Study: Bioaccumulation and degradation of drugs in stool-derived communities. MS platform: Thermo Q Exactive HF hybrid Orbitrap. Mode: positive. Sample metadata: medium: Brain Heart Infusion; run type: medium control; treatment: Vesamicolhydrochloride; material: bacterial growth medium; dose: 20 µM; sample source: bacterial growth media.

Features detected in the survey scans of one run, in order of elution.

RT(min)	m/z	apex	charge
1.98	554.330	1.1e6	1
1.98	376.210	6.8e5	-
1.98	246.134	6.6e5	-
1.98	158.154	4.6e5	-
1.98	152.082	4.5e5	-
1.98	167.090	3.9e5	-
1.98	366.237	3.6e5	-
1.98	148.108	3.5e5	-
1.99	131.095	2.7e6	-
1.99	594.398	1.8e6	1
1.99	625.367	1.3e6	-
1.99	626.369	1.0e6	-
1.99	184.145	3.6e5	-
1.99	212.074	3.6e5	-
2.00	62.787	3.0e6	-
2.00	252.147	3.0e6	-
2.00	264.171	2.7e6	1
2.00	62.788	2.2e6	-
2.00	370.209	1.9e6	1
2.00	169.061	1.8e6	-
2.00	186.087	1.4e6	-
2.00	100.051	1.3e6	-
2.00	273.160	1.1e6	-
2.00	351.075	8.7e5	-
2.00	110.072	8.7e5	-
2.00	107.071	7.8e5	-
2.00	241.155	6.1e5	-
2.00	273.132	5.5e5	-
2.00	301.166	5.0e5	-
2.00	839.522	4.5e5	-
2.00	358.187	4.3e5	-
2.00	291.116	4.1e5	-
2.00	113.084	4.1e5	-
2.00	137.142	3.9e5	-
2.00	223.155	3.7e5	-
2.00	189.102	3.7e5	-
2.00	63.038	3.5e5	-
2.00	352.166	3.3e5	-
2.00	231.113	1.7e6	-
2.00	518.259	1.5e6	1
2.00	196.097	1.4e6	-
2.00	333.181	9.6e5	-
2.00	252.170	9.6e5	-
2.00	99.056	9.2e5	-
2.00	362.211	6.8e5	-
2.00	534.233	6.8e5	-
2.00	541.335	6.0e5	-
2.00	219.124	5.9e5	-
2.00	871.493	5.6e5	1
2.00	81.045	5.2e5	-
2.00	198.160	5.1e5	-
2.00	124.067	4.2e5	-
2.00	550.197	4.0e5	-
2.01	740.456	3.4e6	1
2.01	200.103	3.1e6	-
2.01	362.194	1.9e6	1
2.01	247.119	1.6e6	-
2.01	210.113	1.3e6	-
2.01	671.413	7.3e5	1
2.01	221.129	6.8e5	-
2.01	572.345	6.6e5	-
2.01	271.144	6.5e5	-
2.01	588.433	6.4e5	-
2.01	116.107	6.2e5	-
2.01	390.224	4.7e5	-
2.01	199.119	4.3e5	-
2.01	148.061	3.8e5	-
2.02	239.139	1.7e6	-
2.02	627.317	1.2e6	1
2.02	374.171	1.1e6	-
2.02	310.188	7.9e5	-
2.02	120.066	7.2e5	-
2.02	217.130	7.0e5	-
2.02	366.225	6.4e5	-
2.02	113.048	5.9e5	-
2.02	429.307	5.4e5	-
2.02	128.071	5.0e5	-
2.02	165.114	4.7e5	-
2.02	470.262	4.5e5	-
2.02	678.397	4.1e5	-
2.02	285.124	3.4e5	-
2.02	223.094	4.6e6	-
2.02	489.365	3.7e6	1
2.02	419.215	2.8e6	-
2.02	61.296	1.8e6	-
2.02	163.123	1.2e6	-
2.02	61.297	1.2e6	-
2.02	246.183	1.2e6	-
2.02	561.313	9.5e5	-
2.02	328.166	9.3e5	1
2.02	267.169	7.1e5	-
2.02	345.111	6.5e5	-
2.02	233.059	5.3e5	-
2.02	207.113	5.1e5	-
2.02	241.101	4.3e5	-
2.02	196.108	3.3e5	-
2.03	303.239	2.7e6	1
2.03	216.098	2.4e6	1
2.03	584.322	8.8e5	-
2.03	158.081	7.1e5	-
2.03	692.398	6.2e5	1
2.03	240.102	5.7e5	-
2.03	199.071	4.9e5	-
2.03	408.249	4.9e5	-
2.03	717.456	3.7e5	-
2.03	118.317	3.6e5	-
2.04	131.118	1.9e6	-
2.04	452.251	1.9e6	1
2.04	327.239	8.3e5	-
2.04	531.330	8.1e5	-
2.04	332.208	7.0e5	-
2.04	491.287	6.2e5	1
2.04	137.071	6.1e5	-
2.04	644.414	5.5e5	-
2.04	244.097	5.3e5	-
2.04	251.114	4.9e5	-
2.04	259.129	4.7e5	-
2.04	301.155	3.9e5	-
2.04	289.223	3.7e5	-
2.04	199.181	3.3e5	-
2.04	228.171	1.7e6	-
2.04	540.376	9.7e5	1
2.04	166.134	7.8e5	-
2.04	348.156	6.6e5	-
2.04	228.123	4.1e5	-
2.04	417.250	4.0e5	-
2.04	436.292	3.8e5	-
2.04	221.140	3.5e5	-
2.04	225.160	3.4e5	-
2.04	203.139	3.3e5	-
2.05	378.239	3.6e6	1
2.05	445.245	1.4e6	2
2.05	249.091	1.3e6	-
2.05	232.118	1.3e6	-
2.05	496.324	1.1e6	1
2.05	401.276	1.1e6	1
2.05	303.134	9.5e5	-
2.05	523.361	6.6e5	-
2.05	392.182	5.8e5	-
2.05	98.830	4.3e5	-
2.06	498.329	1.9e6	1
2.06	213.124	1.2e6	-
2.06	228.098	5.7e5	-
2.06	435.261	4.8e5	-
2.06	243.080	4.8e5	-
2.06	301.249	4.0e5	-
2.06	102.055	3.6e5	-
2.06	316.187	3.5e5	-
2.06	194.093	4.2e6	1
2.06	140.071	2.9e6	1
2.06	268.129	2.3e6	1
2.06	174.124	1.5e6	-
2.06	101.071	7.3e5	-
2.06	324.146	6.3e5	-
2.06	678.419	5.6e5	-
2.06	684.373	5.3e5	1
2.06	240.123	4.7e5	-
2.06	429.235	4.4e5	-
2.06	126.066	4.1e5	-
2.06	385.209	3.9e5	-
2.06	538.361	3.8e5	-
2.06	296.197	3.7e5	-
2.07	171.113	3.0e6	1
2.07	113.071	1.9e6	-
2.07	155.118	1.3e6	-
2.07	282.193	1.1e6	-
2.07	151.087	1.1e6	-
2.07	239.085	1.1e6	-
2.07	415.292	9.0e5	1
2.07	414.224	8.7e5	-
2.07	106.087	8.4e5	-
2.07	359.208	8.4e5	-
2.07	185.129	7.6e5	-
2.07	154.109	6.1e5	-
2.07	273.145	5.8e5	-
2.07	157.097	5.1e5	-
2.07	252.109	3.8e5	-
2.07	126.092	3.6e5	-
2.08	314.092	4.2e6	1
2.08	377.146	2.4e6	1
2.08	210.113	1.8e6	-
2.08	172.097	1.2e6	-
2.08	238.119	7.9e5	-
2.08	532.314	7.8e5	-
2.08	270.218	7.5e5	-
2.08	172.108	6.5e5	-
2.08	708.430	6.4e5	-
2.08	150.066	4.6e5	-
2.08	288.101	4.2e5	-
2.08	154.086	3.5e5	-
2.09	273.127	2.3e6	1
2.09	319.166	1.1e6	-
2.09	143.118	8.7e5	-
2.09	337.224	7.4e5	-
2.09	285.155	6.4e5	-
2.09	355.187	4.8e5	-
2.09	388.292	1.2e6	1
2.09	176.128	1.0e6	-
2.09	252.182	1.0e6	-
2.09	218.139	6.9e5	-
2.09	90.092	5.4e5	-
2.09	643.382	4.7e5	-
2.09	238.108	4.2e5	-
2.09	459.263	3.8e5	-
2.10	132.113	4.4e6	-
2.10	485.345	3.5e6	1
2.10	199.144	1.3e6	-
2.10	215.139	1.3e6	-
2.10	213.087	1.3e6	-
2.10	159.113	1.3e6	-
2.10	147.077	7.1e5	-
2.10	205.097	5.8e5	-
2.10	226.155	5.1e5	-
2.10	215.085	3.5e5	-
2.10	327.141	3.5e5	-
2.11	269.088	4.5e6	-
2.11	564.351	2.3e6	1
2.11	247.129	7.1e5	-
2.11	70.066	5.2e5	-
2.11	465.248	4.4e5	-
2.11	204.123	3.4e5	-
2.11	210.058	3.3e5	-
2.11	407.239	3.5e6	1
2.11	110.072	2.7e6	-
2.11	503.200	2.4e6	-
2.11	443.250	1.4e6	-
2.11	449.274	1.4e6	-
2.11	256.202	1.3e6	-
2.11	82.054	9.5e5	-
2.11	273.075	7.9e5	-
2.11	314.179	7.6e5	-
2.11	207.124	7.2e5	-
2.11	202.123	7.1e5	-
2.11	154.074	5.9e5	-
2.11	134.118	5.6e5	-
2.11	217.108	4.8e5	-
2.11	293.233	4.4e5	-
2.11	69.706	4.3e5	-
2.11	490.230	4.3e5	-
2.12	238.192	3.1e6	1
2.12	231.117	3.0e6	-
2.12	562.335	2.0e6	1
2.12	234.112	1.7e6	-
2.12	257.101	1.7e6	-
2.12	576.350	1.4e6	-
2.12	271.165	1.2e6	-
2.12	673.320	1.0e6	1
2.12	287.171	9.9e5	-
2.12	694.414	8.6e5	-
2.12	447.261	7.9e5	1
2.12	69.705	7.4e5	-
2.12	305.150	6.5e5	-
2.12	150.078	6.5e5	-
2.12	249.160	6.0e5	-
2.12	482.298	5.4e5	-
2.12	282.182	5.2e5	-
2.12	400.292	4.4e5	-
2.12	82.052	4.2e5	-
2.12	162.103	3.7e5	-
2.13	169.097	2.6e6	-
2.13	649.333	1.4e6	1
2.13	282.193	1.2e6	-
2.13	386.276	7.1e5	-
2.13	233.104	6.5e5	-
2.13	261.145	6.3e5	-
2.13	665.306	6.0e5	-
2.13	137.071	5.7e5	-
2.13	226.119	4.8e5	-
2.13	234.105	4.0e5	-
2.13	156.835	3.9e5	-
2.13	210.124	3.8e5	-
2.13	140.090	4.4e6	1
2.13	195.161	3.5e6	1
2.13	83.050	3.3e6	-
2.13	344.182	2.0e6	-
2.13	207.113	1.2e6	-
2.13	790.413	1.2e6	1
2.13	544.314	8.6e5	-
2.13	350.207	8.6e5	-
2.13	67.547	8.4e5	-
2.13	431.232	8.4e5	-
2.13	271.190	7.6e5	-
2.13	273.145	7.4e5	-
2.13	275.106	7.0e5	-
2.13	361.198	5.8e5	-
2.13	589.344	5.6e5	-
2.13	67.549	5.6e5	-
2.13	185.092	5.2e5	-
2.13	538.275	4.1e5	-
2.14	304.177	4.3e6	1
2.14	324.146	3.5e6	-
2.14	297.127	2.8e6	1
2.14	224.176	2.7e6	-
2.14	528.249	1.8e6	-
2.14	118.098	7.4e5	-
2.14	289.166	5.0e5	-
2.14	172.097	4.3e5	-
2.15	183.113	2.3e6	-
2.15	304.166	2.0e6	-
2.15	680.398	8.8e5	-
2.15	754.451	7.8e5	1
2.15	214.107	7.8e5	-
2.15	497.345	6.6e5	-
2.15	414.188	4.1e5	-
2.15	297.181	4.1e5	-
2.15	271.140	3.9e5	-
2.16	294.167	1.6e6	-
2.16	76.076	1.4e6	-
2.16	202.155	1.1e6	-
2.16	335.044	1.1e6	-
2.16	217.155	8.3e5	-
2.16	346.161	7.4e5	-
2.16	273.218	5.3e5	-
2.16	507.209	4.0e5	-
2.16	269.150	3.8e5	-
2.16	725.399	3.1e6	1
2.16	293.172	3.0e6	-
2.16	326.171	1.2e6	-
2.16	513.269	1.1e6	-
2.16	117.103	9.6e5	-
2.16	550.335	9.3e5	-
2.16	673.403	8.7e5	-
2.16	479.287	8.4e5	-
2.16	549.340	7.9e5	-
2.16	374.276	7.0e5	-
2.16	157.134	3.8e5	-
2.16	461.274	3.6e5	-
2.17	524.345	2.7e6	1
2.17	229.155	1.6e6	-
2.17	158.097	1.1e6	-
2.17	658.401	8.4e5	-
2.17	792.440	6.4e5	-
2.17	171.113	4.9e5	-
2.17	560.283	4.9e5	-
2.17	401.276	4.5e5	-
2.17	170.081	4.2e5	-
2.17	122.820	3.7e5	-
2.17	255.134	3.3e5	-
2.18	631.321	3.0e6	-
2.18	386.169	2.7e6	-
2.18	581.366	1.7e6	1
2.18	173.129	1.6e6	-
2.18	657.397	1.2e6	-
2.18	422.240	1.0e6	-
2.18	413.276	7.3e5	-
2.18	732.466	6.3e5	-
2.18	253.155	5.5e5	-
2.18	220.108	4.4e5	-
2.18	553.299	4.1e5	-
2.18	393.236	3.9e6	1
2.18	276.171	3.4e6	1
2.18	221.104	2.9e6	-
2.18	360.195	2.8e6	-
2.18	638.388	2.4e6	-
2.18	282.156	1.5e6	-
2.18	305.150	1.3e6	-
2.18	126.066	1.2e6	-
2.18	433.245	9.3e5	1
2.18	315.192	8.5e5	-
2.18	602.366	8.4e5	-
2.18	107.071	8.1e5	-
2.18	321.145	7.5e5	-
2.18	181.072	6.9e5	-
2.18	793.409	6.7e5	-
2.18	289.224	5.7e5	-
2.18	349.176	5.5e5	-
2.18	498.329	5.3e5	-
2.18	60.546	5.0e5	-
2.18	419.190	4.9e5	-
2.18	243.183	4.5e5	-
2.18	145.097	4.3e5	-
2.18	519.293	4.3e5	-
2.18	799.508	3.9e5	-
2.18	314.150	3.7e5	-
2.18	60.547	3.7e5	-
2.19	213.124	4.6e6	1
2.19	207.088	4.3e6	-
2.19	303.106	3.2e6	-
2.19	229.064	3.2e6	-
2.19	185.129	2.4e6	-
2.19	153.054	2.3e6	-
2.19	376.161	2.1e6	1
2.19	258.109	1.9e6	-
2.19	548.258	1.4e6	-
2.19	461.334	1.3e6	-
2.19	378.166	1.1e6	-
2.19	210.160	1.1e6	-
2.19	259.165	1.1e6	-
2.19	399.260	9.7e5	-
2.19	428.251	8.9e5	-
2.19	225.160	8.9e5	-
2.19	336.192	8.7e5	-
2.19	182.081	8.1e5	-
2.19	618.362	8.0e5	-
2.19	135.030	7.8e5	-
2.19	414.235	7.6e5	-
2.19	351.203	7.4e5	-
2.19	399.273	7.1e5	-
2.19	99.301	6.6e5	-
2.19	240.123	6.6e5	-
